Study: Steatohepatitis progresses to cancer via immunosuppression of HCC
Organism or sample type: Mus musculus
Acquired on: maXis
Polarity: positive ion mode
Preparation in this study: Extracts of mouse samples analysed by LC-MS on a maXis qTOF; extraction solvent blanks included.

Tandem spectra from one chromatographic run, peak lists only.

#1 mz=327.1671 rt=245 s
dominant	327.164
intermediate	202.079 115.043 143.082
minor	187.048 273.137 189.054 139.104 158.047 254.055 105.073 240.069 123.049 177.088 307.106 301.180 185.103 240.985 172.044 194.097 325.197 205.094 263.232 266.110 272.138 279.927 95.091 147.080 181.158 247.120 121.104 164.115 173.098 183.141 261.176 149.098

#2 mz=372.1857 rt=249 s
dominant	372.185 353.170 353.249
intermediate	354.177 249.164 173.136 269.186 211.144 353.114 161.132 231.032 239.167 355.258 182.111 355.139 279.198 289.166 200.167 227.122 312.207 338.202 180.087 145.100 152.113 173.065 211.105 343.162 356.276 283.165 342.146 147.113 117.068 161.095 352.875 201.153 302.214

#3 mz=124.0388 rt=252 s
dominant	124.039
minor	113.960

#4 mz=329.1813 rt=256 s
dominant	329.182
minor	285.184 313.183 193.098 327.165 189.091 211.110 283.171 296.773 91.056 174.100 175.117 207.130 209.135 137.056 312.298 255.126 267.172 169.099 251.174 281.148 133.095 283.129 146.940 311.219 165.088 278.140 284.169 181.095 256.156 297.175 149.061 199.096 260.100 277.180 143.084

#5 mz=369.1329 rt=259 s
dominant	369.132
intermediate	353.244 269.075 287.196
minor	171.116 248.103 351.139 304.188 286.184 367.158 215.148 181.098 353.159 139.139 221.150 285.180 151.110 333.208 335.182 167.073 312.064 91.051 323.161 155.089 349.197 183.123 187.141 313.074 315.197 141.069 212.127 245.152 247.779 258.182 288.153 367.236

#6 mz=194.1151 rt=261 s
dominant	194.114 135.043
intermediate	147.068 170.082 177.100 192.123
minor	152.944 172.027 119.085 167.023 177.009

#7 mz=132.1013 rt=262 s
dominant	132.099 86.097
intermediate	86.046 86.285

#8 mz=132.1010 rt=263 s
dominant	132.100 86.098
minor	109.020 85.973

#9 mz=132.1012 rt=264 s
dominant	132.100 86.097
intermediate	113.964
minor	89.013

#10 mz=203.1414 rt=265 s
dominant	203.145
intermediate	188.126 175.107 177.011 181.005 185.131 148.078
minor	135.062 133.097 161.050 169.100 86.096 124.989 145.099 161.099 149.009 151.007 189.136

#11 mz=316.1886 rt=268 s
dominant	316.187
intermediate	251.186
minor	279.161 257.124 297.178 261.180 211.149 111.076 291.174 93.071 98.071 170.092 143.089 160.124 161.133 266.085 296.109 297.154 188.138 194.097 278.244 177.042 232.116 234.136 298.949 125.044 171.114 193.115 246.029 263.182 295.148 206.161 299.084 175.113 299.120 201.041

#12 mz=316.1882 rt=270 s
dominant	316.191
intermediate	283.165 280.178 253.195 269.187 213.173 309.092 217.112 251.183 271.153 290.169 209.123 261.145 209.099
minor	277.093 175.120 213.122 241.127 175.028 165.122 182.112 243.062 147.078 192.110 199.088 220.082 254.194 99.085 261.100 281.118 297.181 167.082 182.061 243.205 281.228 165.025

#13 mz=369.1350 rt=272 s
dominant	369.135
intermediate	119.085 211.090 282.086 159.116 315.196 267.172 353.243 367.190 367.149 131.029 135.120 209.117 365.148 239.189 246.199 333.200 366.995 94.074 193.121 327.186 335.230 231.174 273.124 180.099 189.119 231.229 151.110 189.092 188.010 238.034 244.175 339.160 112.038 175.111 317.200

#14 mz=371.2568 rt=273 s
dominant	369.136 371.252 355.260
intermediate	335.213 353.252 177.130 180.099 133.102 351.254 333.217 355.197 284.081 271.201 240.182 283.101 369.234 138.089 214.089 239.088 305.139 95.088 171.115 239.000 246.155 259.171 336.245 275.202 119.082 227.140 257.023 169.089 305.197 351.153 121.097 124.073 124.991

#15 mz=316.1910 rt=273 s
dominant	316.191
intermediate	254.194 229.134 191.102 173.130 289.153 180.990 223.120 269.188 299.192 271.152 281.187 170.075 193.104 209.132 209.160 207.137 300.106 156.168 180.094 299.151 314.085 118.073 173.069 237.181 288.180 158.025 244.144 264.148 270.186 280.187 283.115 131.085 214.128 279.122 281.128

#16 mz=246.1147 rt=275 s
dominant	122.028 105.069 81.071 88.038 228.228 97.996 188.058 171.069 199.196 135.065 187.023 151.066 88.077 105.000 115.084 205.939 224.078 136.981 145.051 222.099 223.111 83.048 149.129 157.097 189.121 226.930 131.086 227.183 75.015 86.993 121.101 131.011 137.091 207.087
intermediate	106.090 133.093

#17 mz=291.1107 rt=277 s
dominant	291.108 289.094
intermediate	232.120 161.058 197.067
minor	177.080 143.095 260.857 271.114 262.087 175.112 209.081 231.124 157.049 255.211 169.087 198.009 166.088 167.140 213.165 214.105 239.116 254.113 127.042 166.020 210.086 252.091 253.125 255.137 156.074 280.148 183.066 133.097 171.119 265.107 168.099

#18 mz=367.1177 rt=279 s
dominant	367.118 232.072 365.189 321.206 133.103
intermediate	161.124 329.170 331.194 333.207 365.229 163.148 246.078 304.072 330.170 180.110 128.064 186.153 218.082 119.085 293.079 331.173 305.152 240.049 365.080 169.102 175.082 236.138 123.042 158.125 161.094 200.109 261.832 269.181 315.112 207.112 209.138

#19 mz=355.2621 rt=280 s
dominant	355.258
intermediate	213.163 353.223 353.170 149.095 157.097 207.152 339.291 154.097 241.192 211.109 195.137 227.180 262.168 307.100
minor	135.114 137.096 247.162 322.193 185.062 163.148 229.204 335.253 145.099 206.043 351.369 161.130 199.060 261.230 272.211 338.107 90.058 133.102 165.092 189.145 193.108

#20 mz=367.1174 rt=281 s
dominant	367.120
intermediate	347.203 321.206 339.113 269.195 349.202 347.226 326.165 333.197 181.066 329.177 232.068 365.193 175.156 237.162 365.272 320.219 167.102 245.121 155.091 185.117 319.192 355.225 283.203 317.182 189.088 324.153 198.139 259.207 276.926 287.162 292.089 266.209 123.118 163.037 202.066

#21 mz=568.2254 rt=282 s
dominant	545.205 527.197 447.240 429.232
intermediate	411.216 393.209 546.211 448.242
minor	412.223 509.190 465.249 430.237 529.202 394.213 528.188 491.169 524.156 493.174 325.852 510.198 547.212 391.190 466.254 395.977 373.263 413.266 458.207 395.185 415.238 355.263 526.140 552.326 106.076 159.099 194.998 228.142

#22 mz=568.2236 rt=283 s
dominant	545.208 411.220 527.198
intermediate	429.227 447.246 393.213 528.197
minor	412.218 465.256 546.210 394.217 547.214 545.156 529.202 491.180 430.229 526.449 444.258 431.233 509.189 565.248 471.272 488.294 187.147 397.218 448.245 524.184 542.164 174.137 510.183 494.063 454.428 469.250 373.275 395.181 464.454

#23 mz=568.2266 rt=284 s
dominant	545.211 546.210 527.196 411.215 429.229 447.239
intermediate	412.224 393.212 528.200 430.238 466.264 394.216 509.207 487.307 451.262 547.195
minor	235.102 470.286 427.217 465.245 547.233 413.261 469.291 411.170 117.076 381.708 414.292 510.867 530.190 536.339 374.271 529.204 183.044 267.127 492.187 545.100

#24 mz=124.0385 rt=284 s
dominant	124.039
minor	96.044

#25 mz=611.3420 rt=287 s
dominant	180.101 305.182
intermediate	611.340 181.106
minor	305.149 369.129 303.167 319.162 306.187 321.176 411.228 323.142 162.090 429.251 484.238 343.167 563.220 447.234 157.085 490.298 569.258 512.306 608.313 416.100 463.276 587.242 304.182 322.179 180.178 273.160 302.152 313.156 174.137 267.089 371.250 500.694

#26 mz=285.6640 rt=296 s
dominant	260.145 224.124 272.154 242.136 251.140 233.128 206.113 215.117
intermediate	263.147 269.153
minor	190.091 243.138 185.087 217.110 251.094 133.102 161.135 274.164 203.101 234.136 171.086 253.816 254.141 225.132 131.085 221.078 159.118 199.145 105.070 147.058 145.102 170.079 283.159 197.107 231.069 187.107

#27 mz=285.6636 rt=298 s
dominant	224.124 260.147 272.153 251.139 233.129 242.135
intermediate	215.115 206.115 197.107 263.149 283.159 95.084
minor	207.114 269.147 251.095 252.152 253.116 196.093 254.141 215.053 221.078 236.139 109.101 193.103 218.126 271.116 200.112 209.122 173.127 121.102 185.088 183.100 235.123 272.020 213.074 224.098

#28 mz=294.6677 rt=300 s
dominant	232.108 113.963 214.097 244.114 223.103 161.050 235.111 278.317 264.129 145.099 161.124 235.253 257.073 159.119 81.072 196.091 224.112 166.009 265.278 155.086 181.064 147.119 143.075 215.104
intermediate	184.084 199.149 243.823 205.092 224.196 255.126 131.975 251.177

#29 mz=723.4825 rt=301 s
dominant	355.262 373.272 315.195
intermediate	356.266 374.274 269.189 391.287 251.179
minor	316.201 297.180 299.163 337.250 195.139 159.113 199.144 207.136 723.485 175.148 121.101 173.131 133.101 195.117 392.288 149.129 213.160 145.100 390.272 252.183 147.117 213.125 181.121 317.209 227.144 255.206 161.133 270.195

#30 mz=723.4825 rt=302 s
dominant	373.272 355.263 315.193 374.275
intermediate	391.283 356.263 269.188 337.254 316.198
minor	392.286 159.114 723.479 297.187 251.175 199.147 161.133 213.163 173.132 319.242 375.280 270.194 299.164 343.260 189.127 175.147 389.266 338.250 409.295 185.132 177.127 357.270 353.251 223.147 245.155 201.162 255.211
